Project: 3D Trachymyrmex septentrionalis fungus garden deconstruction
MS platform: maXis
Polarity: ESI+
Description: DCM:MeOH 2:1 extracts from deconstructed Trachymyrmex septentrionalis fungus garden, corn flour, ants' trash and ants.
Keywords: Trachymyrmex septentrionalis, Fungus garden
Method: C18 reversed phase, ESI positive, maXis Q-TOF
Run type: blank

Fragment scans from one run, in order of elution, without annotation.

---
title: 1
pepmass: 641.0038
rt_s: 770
MZ: [602.0221, 641.0077, 603.0219, 622.0164, 562.0133, 540.0114, 619.9570, 517.9974, 455.9873, 623.0385, 395.9812, 582.0210, 604.0436, 538.0095, 520.0034, 637.9605, 478.8020, 590.5499, 591.0305, 454.0386, 456.0229, 125.9920, 412.8506, 480.0088, 549.6581, 305.8880, 210.9302, 394.9898]
I: [100, 10, 8, 8, 6, 5, 5, 4, 4, 4, 4, 4, 4, 4, 3, 3, 3, 3, 3, 3, 3, 3, 3, 3, 3, 3, 3, 3]

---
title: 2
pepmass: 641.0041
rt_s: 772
MZ: [602.0218, 603.0346, 641.0002, 582.0062, 622.0267, 604.0327, 540.0068, 637.9515, 520.0114, 542.0033, 516.7421, 541.0073, 393.9744, 541.8791, 351.0201, 455.9951, 467.1689, 518.0034, 516.6685, 395.9675, 354.0338, 414.9694, 509.9182, 396.9284, 613.0524, 631.0027, 539.9128, 510.7570]
I: [100, 20, 11, 10, 9, 7, 6, 6, 4, 4, 3, 3, 3, 3, 3, 3, 3, 3, 3, 3, 3, 3, 3, 3, 2, 2, 2, 2]

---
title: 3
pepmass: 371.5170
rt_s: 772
MZ: [247.9327, 313.9381, 331.9515, 157.0014, 355.9568, 138.9873, 269.9346, 290.9786, 265.9449, 290.9206, 333.9603, 271.9161, 115.9644, 264.9349, 267.9598, 185.9499]
I: [100, 62, 50, 42, 36, 32, 30, 27, 24, 23, 21, 19, 19, 18, 18, 18]

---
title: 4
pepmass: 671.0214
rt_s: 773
MZ: [602.0245, 622.0294, 623.0348, 582.0197, 641.0114, 541.0025, 603.0167, 477.9956, 659.9828, 540.0132, 600.7070, 631.5004, 331.2166, 299.0130, 299.8862, 601.9432, 611.9265, 519.6914, 163.1535, 445.8884, 538.0240, 642.0273, 521.9891, 608.0479, 638.9478, 649.0052, 515.9752, 520.0065]
I: [100, 32, 28, 17, 14, 12, 10, 9, 8, 7, 7, 7, 7, 7, 6, 6, 6, 6, 6, 6, 6, 5, 5, 5, 5, 5, 5, 5]

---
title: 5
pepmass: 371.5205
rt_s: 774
MZ: [162.9996, 290.9256, 259.9800, 297.9894, 271.9298, 256.9855, 302.9999, 146.0053, 265.9165, 357.9593, 291.0428, 292.9167]
I: [100, 77, 73, 70, 70, 67, 65, 64, 64, 64, 61, 61]

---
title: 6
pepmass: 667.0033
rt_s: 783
MZ: [622.0261, 602.0186, 623.0359, 569.0842, 520.0038, 582.0177, 648.9953, 629.4697, 346.8121, 624.0511, 558.0368, 626.2837, 337.2176, 474.7898, 250.9063, 361.0207, 467.1342, 388.0551, 456.0045]
I: [100, 17, 13, 4, 4, 4, 4, 4, 4, 3, 3, 3, 3, 3, 3, 3, 3, 3, 3]

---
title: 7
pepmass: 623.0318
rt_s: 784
MZ: [540.0060, 623.0316, 477.9891, 558.0169, 475.9933, 393.9698, 455.9879, 415.9714, 331.9526, 413.9767, 541.0079, 351.9593, 289.9430, 457.9826, 353.9562, 333.9503, 329.9599, 287.9493, 559.0203, 373.9639, 269.9388, 290.9288, 395.9660, 291.9391, 478.9838, 311.9467]
I: [100, 91, 39, 33, 24, 24, 18, 16, 14, 13, 11, 9, 6, 6, 5, 5, 4, 4, 4, 4, 4, 4, 4, 4, 4, 3]

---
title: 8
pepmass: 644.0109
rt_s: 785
MZ: [644.0122, 602.0209, 518.0046, 540.0034, 603.0270, 619.9584, 601.9541, 639.9768, 477.9872, 246.9147, 455.9818, 204.9685, 604.0372, 637.9745, 339.2267, 354.9424, 313.1010, 288.9306, 338.2205, 351.9384, 456.9518, 553.0637, 371.9709, 390.9629, 587.7590, 239.8096, 388.1969, 454.8666]
I: [100, 69, 20, 13, 10, 9, 8, 8, 7, 6, 6, 6, 5, 5, 5, 5, 5, 5, 5, 4, 4, 4, 4, 4, 4, 4, 4, 4]

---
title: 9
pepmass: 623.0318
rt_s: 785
MZ: [623.0316, 540.0058, 477.9896, 558.0165, 475.9936, 393.9694, 455.9863, 415.9724, 413.9772, 331.9527, 541.0084, 351.9600, 289.9431, 457.9814, 353.9546, 290.9276, 478.9882, 373.9652, 329.9579, 559.0174]
I: [100, 100, 36, 33, 22, 22, 20, 14, 13, 11, 10, 8, 6, 6, 5, 5, 5, 4, 4, 4]

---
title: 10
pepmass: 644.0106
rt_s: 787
MZ: [602.0253, 644.0106, 603.0283, 637.9821, 582.0211, 540.0089, 640.9962, 518.0098, 248.9833, 562.0097, 617.9725, 599.9514, 435.9727, 639.9683, 497.9937, 518.0468, 336.9219, 480.0179, 310.9969, 519.0077, 371.9574, 450.7535, 622.0291, 509.1270, 538.0294, 557.1407, 311.9508, 190.9755]
I: [100, 56, 21, 17, 15, 15, 12, 12, 11, 11, 11, 11, 10, 10, 9, 9, 8, 8, 8, 8, 7, 7, 7, 7, 7, 7, 6, 6]

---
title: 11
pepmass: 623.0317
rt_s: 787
MZ: [623.0319, 540.0058, 477.9876, 558.0167, 393.9697, 455.9868, 475.9921, 415.9727, 413.9768, 541.0089, 331.9536, 351.9586, 289.9440, 457.9841, 478.9886, 290.9256, 559.0208, 269.9359]
I: [100, 85, 33, 28, 21, 18, 18, 14, 11, 11, 9, 8, 6, 5, 4, 4, 4, 4]

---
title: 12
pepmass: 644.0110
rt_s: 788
MZ: [644.0091, 602.0241, 603.0383, 582.0276, 637.9766, 518.0078, 542.0233, 334.9664, 519.9993, 617.9670, 537.9999, 290.9339, 289.9493, 383.1237, 638.9681, 477.9955, 457.0412, 291.9800, 456.0058, 539.9891, 555.2381, 172.9793, 442.9745]
I: [100, 66, 22, 12, 10, 10, 9, 8, 7, 6, 6, 6, 5, 5, 5, 5, 5, 4, 4, 4, 4, 4, 4]

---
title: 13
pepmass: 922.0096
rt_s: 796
MZ: [922.0103, 622.0284, 454.9425, 283.8817, 517.0342, 790.0166, 228.9160]
I: [100, 11, 5, 5, 4, 4, 4]

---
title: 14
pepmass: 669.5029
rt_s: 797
MZ: [622.0251, 602.0201, 539.9990, 640.9923, 623.0319, 621.9255, 303.0609, 226.0534, 220.9381, 618.8968, 641.4817, 225.0336, 621.8839, 204.9814, 272.9769, 359.0316, 363.0235]
I: [100, 13, 13, 11, 11, 10, 5, 5, 5, 5, 5, 4, 4, 4, 4, 4, 4]

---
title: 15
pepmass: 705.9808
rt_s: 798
MZ: [644.0127, 705.9858, 602.0287, 582.0231, 645.0085, 603.0234, 645.8992, 640.9897, 539.9603, 262.9786, 703.9987, 677.9838]
I: [100, 63, 28, 12, 11, 8, 6, 6, 5, 5, 5, 5]

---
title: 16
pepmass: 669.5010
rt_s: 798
MZ: [622.0330, 602.0197, 623.0264, 540.0090, 624.0406, 648.9697, 303.0015, 188.9669, 477.9998, 476.0148, 286.9957]
I: [100, 24, 22, 22, 8, 7, 6, 6, 5, 5, 5]

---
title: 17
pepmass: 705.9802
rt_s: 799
MZ: [644.0098, 602.0235, 645.0081, 603.0308, 582.0271, 622.0222, 562.0309, 685.9672, 175.0000, 573.9512, 667.9840, 353.1762, 421.1895, 430.9009, 506.9736, 596.7485]
I: [100, 44, 20, 11, 9, 9, 7, 6, 5, 5, 5, 5, 5, 5, 5, 5]

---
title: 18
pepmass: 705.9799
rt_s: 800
MZ: [644.0106, 602.0264, 705.9816, 645.0187, 582.0168, 517.9987, 622.0396, 685.9975, 665.9631, 354.9396, 555.9470, 458.8276, 246.8371, 472.0390, 650.9531, 445.7955, 586.7176, 659.9708, 370.8096, 603.0304, 687.9616]
I: [100, 78, 45, 25, 16, 15, 12, 11, 8, 7, 6, 6, 6, 6, 6, 6, 5, 5, 5, 5, 5]

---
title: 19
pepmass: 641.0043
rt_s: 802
MZ: [602.0270, 603.0234, 540.0124, 517.9789, 340.9430, 395.9742, 601.8701, 619.9547, 519.9935, 622.0135, 519.0061, 529.8339, 518.0178]
I: [100, 21, 17, 7, 6, 6, 6, 6, 5, 5, 5, 5, 4]

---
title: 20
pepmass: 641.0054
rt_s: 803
MZ: [602.0226, 603.0096, 640.9962, 455.9923, 582.0260, 331.2256, 604.0364, 525.6475, 638.9794, 442.1464, 622.0137, 264.9312, 448.9450, 600.2423]
I: [100, 16, 15, 10, 9, 7, 6, 6, 5, 5, 5, 5, 5, 4]

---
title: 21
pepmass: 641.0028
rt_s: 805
MZ: [602.0242, 603.0225, 582.0155, 637.9744, 604.0222, 291.9358, 541.9896, 522.0060, 581.9141, 329.9968, 547.1587]
I: [100, 16, 11, 7, 5, 4, 4, 3, 3, 3, 3]

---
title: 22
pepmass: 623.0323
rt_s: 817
MZ: [540.0062, 623.0311, 477.9897, 558.0168, 475.9937, 393.9703, 455.9869, 413.9774, 415.9727, 541.0089, 331.9542, 351.9607, 457.9842, 289.9429, 269.9370, 395.9683, 333.9506, 559.0213, 291.9388, 478.9890, 353.9562, 290.9292, 329.9583, 287.9497]
I: [100, 95, 37, 32, 22, 20, 19, 14, 13, 13, 11, 9, 7, 6, 5, 5, 5, 5, 5, 4, 4, 4, 4, 4]

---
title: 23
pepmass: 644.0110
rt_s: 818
MZ: [644.0135, 602.0255, 582.0134, 562.0101, 601.9780, 540.0159, 518.0099, 455.9839, 617.9645, 307.9512, 603.0253, 125.9887, 208.9455, 249.9771, 363.2242, 365.8734, 620.9489, 248.9787, 201.0231, 352.9985, 373.9733, 350.9405, 580.8785, 639.9957, 411.0521, 355.2174, 605.0344, 411.9659]
I: [100, 81, 24, 15, 14, 14, 14, 9, 8, 7, 7, 6, 6, 6, 6, 6, 6, 6, 6, 6, 6, 6, 5, 5, 5, 5, 5, 5]

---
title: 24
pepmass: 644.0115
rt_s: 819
MZ: [644.0117, 602.0252, 582.0183, 455.9709, 540.0037, 103.0032, 538.0068, 637.9772, 337.2046, 211.9454, 318.9513, 371.9622, 132.9715, 597.9853, 265.9191, 304.3492, 393.9776, 491.6790, 331.2089, 336.9216, 521.9926, 229.0700, 238.0725, 246.9780]
I: [100, 58, 8, 8, 7, 7, 7, 6, 6, 5, 5, 5, 5, 5, 4, 4, 4, 4, 4, 4, 4, 4, 4, 4]

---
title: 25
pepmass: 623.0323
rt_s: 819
MZ: [623.0328, 540.0066, 477.9895, 558.0161, 393.9705, 455.9868, 475.9935, 415.9718, 541.0082, 413.9772, 331.9532, 351.9618, 457.9840, 289.9419, 291.9399, 353.9547, 333.9502, 559.0225, 290.9280]
I: [100, 99, 40, 31, 20, 19, 18, 14, 12, 12, 11, 8, 7, 6, 5, 4, 4, 4, 4]

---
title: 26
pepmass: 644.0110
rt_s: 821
MZ: [602.0246, 644.0129, 619.9594, 582.0154, 603.0305, 517.9933, 637.9525, 518.0273, 562.0214, 309.0004, 350.9570, 125.9920, 148.0000, 480.0223, 622.0301, 320.1637, 414.9652, 285.9525, 479.0147, 617.9586, 539.9941, 333.9525, 542.0168, 122.9917, 483.1046, 249.9739, 409.2890, 208.9647]
I: [100, 96, 19, 17, 13, 12, 9, 9, 8, 8, 7, 7, 7, 7, 7, 6, 6, 6, 6, 6, 6, 6, 6, 6, 6, 5, 5, 5]

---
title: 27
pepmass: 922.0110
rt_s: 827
MZ: [922.0139, 644.0170, 789.9880, 340.9275, 292.9351, 677.9880, 758.3973, 276.9206, 731.8719, 905.0076]
I: [100, 10, 6, 5, 5, 5, 5, 4, 4, 4]

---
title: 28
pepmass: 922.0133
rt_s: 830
MZ: [922.0102, 644.0082, 622.0359, 695.9557, 515.8417, 795.2681, 629.4764, 677.9757, 723.5378, 499.1619]
I: [100, 10, 10, 6, 5, 5, 4, 4, 4, 4]

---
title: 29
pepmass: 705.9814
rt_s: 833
MZ: [644.0122, 602.0257, 705.9826, 645.0139, 603.0251, 665.9788, 582.0110, 685.9887, 557.8198, 125.9932, 469.8991, 518.0074, 549.1144, 703.9927, 562.8303, 601.9543, 455.9939, 678.0197, 657.9870, 686.9799, 349.9698, 553.9258, 644.9106, 649.3674, 424.8113]
I: [100, 51, 50, 15, 11, 10, 8, 6, 6, 6, 6, 6, 5, 5, 5, 5, 5, 5, 5, 5, 4, 4, 4, 4, 4]

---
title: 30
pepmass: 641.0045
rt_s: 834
MZ: [602.0241, 641.0053, 603.0268, 582.0186, 637.9929, 214.0413, 477.9866, 125.9911, 393.9697, 545.8655, 405.2637, 486.1889, 479.9820, 533.8098, 624.1540, 486.8529, 538.0223, 517.9963, 624.0281]
I: [100, 20, 17, 8, 6, 5, 5, 4, 4, 4, 4, 4, 4, 4, 3, 3, 3, 3, 3]

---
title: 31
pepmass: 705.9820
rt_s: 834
MZ: [644.0092, 705.9785, 602.0238, 645.0119, 582.0162, 622.0163, 685.9572, 601.9769, 639.9378, 658.0048, 124.9917, 476.9717, 539.9939, 391.0281, 589.1902, 685.0345]
I: [100, 45, 29, 20, 16, 10, 7, 6, 6, 6, 6, 5, 5, 5, 5, 4]

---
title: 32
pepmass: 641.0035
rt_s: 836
MZ: [602.0230, 603.0247, 582.0289, 540.0053, 641.0039, 455.9948, 517.9960, 501.0075, 187.9681, 244.9434, 310.9777, 202.9811, 441.0018, 467.9150, 491.9425, 290.0099, 328.1173, 393.9686, 445.7851, 497.9937, 603.9917]
I: [100, 18, 12, 11, 9, 8, 7, 4, 4, 3, 3, 3, 3, 3, 3, 3, 3, 3, 3, 3, 3]

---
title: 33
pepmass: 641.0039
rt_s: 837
MZ: [602.0219, 640.9966, 603.0284, 582.0153, 538.0134, 455.9861, 604.0341, 536.7812, 622.0585, 622.0076, 517.9849, 631.4575, 402.0490, 532.8038, 542.0098, 540.0070, 537.9704, 621.9653]
I: [100, 18, 14, 9, 7, 5, 5, 5, 5, 4, 4, 4, 4, 4, 4, 3, 3, 3]
